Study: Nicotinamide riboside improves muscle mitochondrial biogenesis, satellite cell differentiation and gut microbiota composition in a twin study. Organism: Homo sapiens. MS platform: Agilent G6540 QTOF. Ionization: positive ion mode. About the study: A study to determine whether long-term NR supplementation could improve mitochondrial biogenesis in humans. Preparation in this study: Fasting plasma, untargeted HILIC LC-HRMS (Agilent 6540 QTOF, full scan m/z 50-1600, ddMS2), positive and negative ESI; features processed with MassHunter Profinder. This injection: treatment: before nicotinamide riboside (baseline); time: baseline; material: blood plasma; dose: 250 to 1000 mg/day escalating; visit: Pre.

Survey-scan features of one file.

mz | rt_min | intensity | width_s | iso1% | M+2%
578.098 | 6.31 | 9.2e2 | 2 | - | -
212.143 | 6.31 | 8.1e2 | 6 | - | -
102.055 | 6.31 | 6.5e2 | 5 | - | -
309.225 | 6.31 | 3.8e2 | 6 | - | -
346.058 | 6.32 | 1.3e3 | 4 | - | -
331.092 | 6.32 | 9.5e2 | 3 | - | -
196.144 | 6.32 | 7.8e2 | 10 | - | -
377.327 | 6.32 | 6.4e2 | 9 | - | -
195.185 | 6.32 | 4.9e2 | 11 | - | -
631.176 | 6.32 | 4.8e2 | 4 | - | -
112.039 | 6.32 | 4.7e2 | 7 | - | -
59.060 | 6.32 | 4.2e2 | 5 | - | -
155.082 | 6.33 | 7.5e2 | 3 | - | -
156.113 | 6.33 | 5.0e2 | 12 | - | -
272.232 | 6.33 | 4.3e2 | 11 | - | -
162.112 | 6.33 | 4.0e2 | 7 | - | -
309.986 | 6.34 | 8.6e2 | 6 | - | -
428.378 | 6.34 | 4.3e2 | 6 | - | -
707.490 | 6.35 | 6.0e2 | 29 | - | -
263.126 | 6.35 | 5.9e2 | 2 | - | -
425.366 | 6.35 | 4.4e2 | 23 | - | -
203.065 | 6.36 | 4.3e2 | 12 | - | -
644.494 | 6.36 | 4.1e2 | 15 | - | -
185.146 | 6.36 | 4.0e2 | 5 | - | -
190.119 | 6.37 | 2.3e3 | 3 | - | -
171.151 | 6.37 | 4.5e2 | 4 | - | -
223.989 | 6.37 | 3.9e2 | 4 | - | -
130.159 | 6.38 | 2.0e3 | 23 | - | -
210.160 | 6.38 | 6.1e2 | 5 | - | -
131.162 | 6.38 | 3.8e2 | 6 | - | -
736.988 | 6.40 | 1.3e3 | 3 | - | -
493.085 | 6.40 | 9.2e2 | 4 | - | -
364.342 | 6.40 | 9.1e2 | 20 | - | -
1082.997 | 6.42 | 1.0e3 | 13 | - | -
116.034 | 6.42 | 7.0e2 | 3 | - | -
538.538 | 6.42 | 6.0e2 | 21 | - | -
1428.998 | 6.42 | 5.8e2 | 10 | - | -
198.159 | 6.42 | 4.3e2 | 7 | - | -
152.116 | 6.42 | 4.0e2 | 6 | - | -
367.003 | 6.42 | 3.8e2 | 2 | - | -
824.072 | 6.43 | 2.1e3 | 2 | 43 | -
1406.021 | 6.43 | 1.4e3 | 9 | - | -
276.194 | 6.43 | 7.4e2 | 7 | - | -
1080.989 | 6.43 | 4.8e2 | 12 | - | -
1404.015 | 6.43 | 4.7e2 | 8 | - | -
242.221 | 6.43 | 4.6e2 | 6 | - | -
823.064 | 6.43 | 4.6e2 | 3 | - | -
1428.009 | 6.43 | 4.0e2 | 6 | - | -
132.066 | 6.44 | 1.3e3 | 5 | - | -
381.989 | 6.44 | 6.4e2 | 10 | - | -
664.461 | 6.44 | 5.0e2 | 6 | - | -
279.158 | 6.44 | 3.9e2 | 7 | - | -
1036.030 | 6.45 | 1.9e3 | 6 | - | -
1383.034 | 6.45 | 1.8e3 | 5 | 134 | 99
1436.955 | 6.45 | 1.6e3 | 6 | 117 | 92
114.055 | 6.45 | 9.0e2 | 10 | - | -
537.535 | 6.45 | 8.1e2 | 26 | - | -
226.178 | 6.45 | 8.0e2 | 6 | - | -
1408.025 | 6.45 | 6.3e2 | 8 | 51 | -
1421.992 | 6.45 | 5.9e2 | 5 | 67 | -
1411.501 | 6.45 | 4.7e2 | 2 | - | -
1233.015 | 6.45 | 4.6e2 | 5 | - | -
1221.522 | 6.45 | 4.4e2 | 5 | - | -
789.995 | 6.45 | 4.3e2 | 9 | - | -
1076.993 | 6.45 | 4.3e2 | 6 | - | -
1409.012 | 6.45 | 4.2e2 | 5 | - | -
675.674 | 6.45 | 4.2e2 | 10 | - | -
1064.492 | 6.45 | 3.9e2 | 5 | 120 | -
1420.977 | 6.45 | 3.9e2 | 7 | - | -
1035.029 | 6.46 | 8.3e2 | 7 | - | -
72.080 | 6.46 | 6.1e2 | 3 | - | -
1434.957 | 6.46 | 5.9e2 | 5 | 140 | -
247.093 | 6.46 | 5.3e2 | 4 | - | -
1059.512 | 6.46 | 5.1e2 | 5 | - | -
1405.519 | 6.46 | 5.1e2 | 2 | - | -
875.512 | 6.46 | 5.0e2 | 5 | - | -
90.935 | 6.46 | 4.1e2 | 26 | - | -
690.023 | 6.47 | 1.4e3 | 7 | - | -
1405.018 | 6.47 | 1.2e3 | 7 | - | -
1091.949 | 6.47 | 1.0e3 | 7 | 95 | -
712.995 | 6.47 | 9.8e2 | 4 | - | -
565.570 | 6.47 | 6.6e2 | 6 | - | -
331.054 | 6.47 | 6.3e2 | 5 | - | -
266.223 | 6.47 | 5.4e2 | 16 | - | -
1075.975 | 6.47 | 5.4e2 | 7 | - | -
1090.950 | 6.47 | 5.2e2 | 7 | - | -
1459.943 | 6.47 | 4.1e2 | 10 | 103 | -
1382.033 | 6.48 | 9.5e2 | 6 | - | -
231.096 | 6.48 | 7.7e2 | 3 | - | -
336.323 | 6.48 | 4.9e2 | 7 | - | -
275.040 | 6.48 | 4.6e2 | 3 | - | -
1074.978 | 6.48 | 4.0e2 | 5 | - | -
1083.992 | 6.48 | 4.0e2 | 13 | - | -
232.015 | 6.49 | 7.8e2 | 5 | - | -
303.028 | 6.49 | 6.8e2 | 10 | - | -
381.985 | 6.49 | 6.8e2 | 15 | - | -
584.474 | 6.49 | 6.1e2 | 5 | - | -
125.070 | 6.49 | 5.1e2 | 13 | - | -
229.198 | 6.49 | 4.6e2 | 12 | - | -
468.089 | 6.49 | 4.4e2 | 7 | - | -
1065.997 | 6.49 | 3.8e2 | 6 | - | -
1059.011 | 6.50 | 1.4e3 | 9 | - | -
344.014 | 6.50 | 7.9e2 | 10 | - | -
787.953 | 6.50 | 7.8e2 | 7 | - | -
639.109 | 6.50 | 5.9e2 | 7 | - | -
786.956 | 6.50 | 5.6e2 | 5 | - | -
214.180 | 6.50 | 4.7e2 | 6 | - | -
712.004 | 6.50 | 4.5e2 | 9 | - | -
746.947 | 6.50 | 4.2e2 | 6 | - | -
679.511 | 6.50 | 4.0e2 | 47 | - | -
235.093 | 6.50 | 4.0e2 | 7 | - | -
1058.009 | 6.51 | 6.7e2 | 9 | - | -
809.932 | 6.51 | 5.4e2 | 9 | - | -
516.103 | 6.51 | 4.7e2 | 4 | - | -
1081.992 | 6.52 | 7.9e2 | 14 | - | -
146.081 | 6.52 | 6.3e2 | 18 | - | -
730.977 | 6.52 | 6.2e2 | 15 | - | -
322.285 | 6.52 | 5.1e2 | 24 | - | -
467.083 | 6.52 | 4.0e2 | 9 | - | -
367.992 | 6.53 | 1.8e3 | 21 | - | -
735.983 | 6.53 | 7.5e2 | 13 | - | -
208.136 | 6.53 | 7.3e2 | 19 | - | -
288.155 | 6.53 | 7.2e2 | 2 | - | -
1103.978 | 6.54 | 4.2e2 | 9 | - | -
198.156 | 6.54 | 4.0e2 | 8 | - | -
198.085 | 6.55 | 2.1e3 | 3 | - | -
113.071 | 6.55 | 2.1e3 | 3 | - | -
868.122 | 6.55 | 1.8e3 | 3 | 26 | -
867.114 | 6.55 | 1.4e3 | 2 | - | -
494.069 | 6.55 | 8.8e2 | 2 | - | -
889.097 | 6.55 | 8.4e2 | 3 | - | -
70.065 | 6.55 | 8.3e2 | 3 | - | -
158.093 | 6.55 | 6.7e2 | 2 | - | -
162.124 | 6.55 | 5.5e2 | 5 | - | -
102.054 | 6.55 | 5.4e2 | 4 | - | -
133.098 | 6.55 | 5.4e2 | 9 | - | -
628.502 | 6.55 | 3.9e2 | 6 | - | -
890.101 | 6.56 | 1.1e3 | 3 | - | -
264.119 | 6.56 | 9.3e2 | 2 | - | -
543.087 | 6.56 | 8.1e2 | 2 | - | -
225.130 | 6.56 | 7.1e2 | 21 | - | -
584.468 | 6.56 | 6.9e2 | 10 | - | -
866.108 | 6.56 | 5.8e2 | 2 | - | -
115.086 | 6.56 | 5.0e2 | 11 | - | -
237.234 | 6.56 | 4.6e2 | 7 | - | -
316.319 | 6.56 | 4.3e2 | 6 | - | -
155.082 | 6.56 | 3.8e2 | 13 | - | -
213.138 | 6.56 | 3.8e2 | 4 | - | -
116.071 | 6.57 | 7.7e2 | 4 | - | -
157.061 | 6.57 | 7.1e2 | 18 | - | -
370.001 | 6.57 | 7.1e2 | 8 | - | -
312.323 | 6.57 | 5.1e2 | 4 | - | -
257.221 | 6.57 | 4.7e2 | 10 | - | -
111.054 | 6.57 | 4.5e2 | 8 | - | -
325.202 | 6.57 | 4.2e2 | 10 | - | -
164.092 | 6.58 | 1.2e3 | 3 | - | -
712.996 | 6.58 | 9.0e2 | 5 | - | -
664.457 | 6.58 | 7.3e2 | 29 | - | -
468.093 | 6.58 | 6.8e2 | 12 | - | -
169.060 | 6.58 | 4.2e2 | 6 | - | -
758.966 | 6.58 | 4.0e2 | 12 | - | -
487.948 | 6.59 | 1.2e3 | 13 | 42 | -
244.191 | 6.59 | 9.1e2 | 19 | - | -
199.133 | 6.59 | 6.9e2 | 7 | - | -
239.148 | 6.59 | 6.0e2 | 8 | - | -
382.991 | 6.59 | 5.1e2 | 26 | - | -
736.989 | 6.60 | 1.1e3 | 13 | - | -
272.231 | 6.60 | 5.1e2 | 18 | - | -
340.352 | 6.60 | 4.7e2 | 10 | - | -
145.984 | 6.60 | 4.7e2 | 4 | - | -
222.113 | 6.61 | 1.1e3 | 17 | - | -
390.981 | 6.61 | 1.1e3 | 13 | - | -
90.935 | 6.61 | 9.1e2 | 7 | - | -
786.963 | 6.61 | 5.8e2 | 5 | - | -
123.055 | 6.61 | 4.4e2 | 18 | - | -
316.322 | 6.61 | 4.1e2 | 4 | - | -
734.976 | 6.61 | 4.1e2 | 11 | - | -
363.307 | 6.61 | 3.8e2 | 7 | - | -
152.118 | 6.62 | 5.5e2 | 9 | - | -
384.403 | 6.62 | 4.7e2 | 10 | - | -
203.064 | 6.62 | 4.4e2 | 32 | - | -
170.127 | 6.62 | 4.1e2 | 6 | - | -
389.972 | 6.64 | 8.1e2 | 15 | - | -
157.133 | 6.64 | 5.6e2 | 15 | - | -
162.111 | 6.64 | 5.5e2 | 8 | - | -
740.998 | 6.64 | 4.0e2 | 11 | - | -
425.370 | 6.65 | 5.4e2 | 3 | - | -
527.434 | 6.66 | 9.4e2 | 4 | - | -
512.419 | 6.66 | 9.2e2 | 3 | 38 | -
644.497 | 6.66 | 4.8e2 | 6 | - | -
239.081 | 6.66 | 3.9e2 | 4 | - | -
724.981 | 6.68 | 1.1e3 | 12 | 51 | -
226.159 | 6.68 | 9.6e2 | 5 | - | -
210.162 | 6.68 | 6.1e2 | 8 | - | -
317.056 | 6.68 | 5.0e2 | 11 | - | -
768.938 | 6.68 | 4.8e2 | 7 | - | -
1070.985 | 6.68 | 4.7e2 | 13 | 69 | -
198.128 | 6.69 | 2.3e3 | 180 | - | -
311.314 | 6.69 | 5.1e2 | 34 | - | -
745.960 | 6.69 | 5.0e2 | 6 | - | -
